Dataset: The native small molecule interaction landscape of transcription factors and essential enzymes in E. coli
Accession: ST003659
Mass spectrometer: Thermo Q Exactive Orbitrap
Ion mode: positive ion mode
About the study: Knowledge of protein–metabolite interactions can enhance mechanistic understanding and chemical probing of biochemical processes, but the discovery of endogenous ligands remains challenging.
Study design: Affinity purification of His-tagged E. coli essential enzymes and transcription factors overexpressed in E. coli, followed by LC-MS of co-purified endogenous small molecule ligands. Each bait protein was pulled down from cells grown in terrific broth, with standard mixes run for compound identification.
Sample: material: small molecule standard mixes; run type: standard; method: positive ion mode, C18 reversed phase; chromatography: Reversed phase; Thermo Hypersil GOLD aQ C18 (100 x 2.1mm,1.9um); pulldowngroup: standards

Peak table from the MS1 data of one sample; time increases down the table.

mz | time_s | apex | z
182.065 | 169 | 4.4e4 | -
548.292 | 169 | 3.5e4 | -
219.175 | 169 | 1.3e4 | -
172.033 | 169 | 1.3e4 | -
343.182 | 170 | 2.9e5 | 1
333.611 | 170 | 1.5e5 | 2
353.144 | 170 | 2.6e4 | -
219.186 | 170 | 1.5e4 | -
297.197 | 170 | 1.4e4 | -
453.344 | 171 | 2.0e5 | 1
247.027 | 171 | 1.5e5 | -
239.000 | 171 | 1.2e5 | -
371.154 | 171 | 1.2e5 | 1
224.985 | 171 | 1.0e5 | -
153.055 | 171 | 8.9e4 | -
261.042 | 171 | 6.5e4 | -
242.995 | 171 | 3.1e4 | -
257.011 | 171 | 2.6e4 | -
219.032 | 171 | 2.4e4 | -
236.457 | 171 | 1.4e4 | -
318.150 | 172 | 7.4e4 | -
441.298 | 172 | 6.8e4 | -
413.036 | 172 | 4.1e4 | -
338.139 | 172 | 3.8e4 | -
275.022 | 172 | 1.6e4 | -
265.180 | 172 | 1.5e4 | -
150.647 | 173 | 9.1e4 | -
251.128 | 173 | 7.7e4 | -
326.154 | 173 | 4.1e4 | -
592.319 | 173 | 3.8e4 | -
222.000 | 173 | 3.3e4 | -
316.153 | 173 | 2.2e4 | -
387.192 | 174 | 2.8e4 | -
223.097 | 174 | 1.9e4 | -
372.736 | 174 | 1.5e4 | -
481.818 | 174 | 1.5e4 | -
334.855 | 174 | 1.4e4 | -
443.985 | 175 | 9.3e4 | -
472.002 | 175 | 6.5e4 | -
177.993 | 175 | 2.6e4 | -
406.086 | 175 | 2.0e4 | -
427.215 | 176 | 1.4e5 | 1
238.098 | 176 | 7.5e4 | -
206.988 | 176 | 1.7e4 | -
280.942 | 176 | 1.7e4 | -
361.170 | 177 | 1.1e5 | 1
447.182 | 177 | 6.7e4 | -
259.027 | 177 | 4.4e4 | -
327.207 | 177 | 3.7e4 | -
241.016 | 177 | 2.1e4 | -
482.404 | 177 | 1.6e4 | -
453.344 | 178 | 3.6e5 | 1
630.128 | 178 | 3.2e5 | 1
475.326 | 178 | 6.1e4 | -
234.059 | 180 | 2.5e5 | 1
489.229 | 180 | 6.0e4 | -
352.127 | 180 | 2.6e4 | -
212.985 | 180 | 1.7e4 | -
227.000 | 181 | 1.1e5 | -
314.175 | 181 | 8.0e4 | -
227.128 | 181 | 2.6e4 | -
465.139 | 182 | 3.6e5 | 1
431.133 | 182 | 3.4e5 | 1
811.046 | 182 | 2.7e5 | 1
319.092 | 182 | 2.3e5 | -
345.097 | 182 | 2.3e5 | 1
447.128 | 182 | 1.9e5 | 1
633.179 | 182 | 1.8e5 | -
593.186 | 182 | 1.4e5 | 1
695.148 | 182 | 1.4e5 | -
706.120 | 182 | 1.0e5 | -
743.130 | 182 | 1.0e5 | -
519.058 | 182 | 8.9e4 | -
681.131 | 182 | 8.3e4 | -
489.097 | 182 | 7.2e4 | -
801.017 | 182 | 6.5e4 | -
231.059 | 182 | 5.2e4 | -
177.054 | 182 | 4.8e4 | -
208.989 | 182 | 3.6e4 | -
195.102 | 182 | 2.2e4 | -
151.018 | 183 | 1.5e5 | -
653.165 | 183 | 1.2e5 | -
711.121 | 183 | 1.1e5 | -
413.123 | 183 | 1.1e5 | -
330.286 | 183 | 1.1e5 | -
701.093 | 183 | 8.9e4 | -
575.175 | 183 | 7.7e4 | -
713.122 | 183 | 7.3e4 | -
153.015 | 183 | 7.2e4 | -
185.049 | 183 | 4.1e4 | -
320.886 | 183 | 3.1e4 | -
378.312 | 183 | 2.3e4 | -
566.428 | 184 | 1.2e5 | 1
331.159 | 184 | 7.2e4 | -
237.148 | 184 | 3.4e4 | -
279.159 | 184 | 3.1e4 | -
259.115 | 184 | 2.5e4 | -
273.042 | 184 | 2.5e4 | -
392.288 | 184 | 2.2e4 | -
285.042 | 184 | 2.1e4 | -
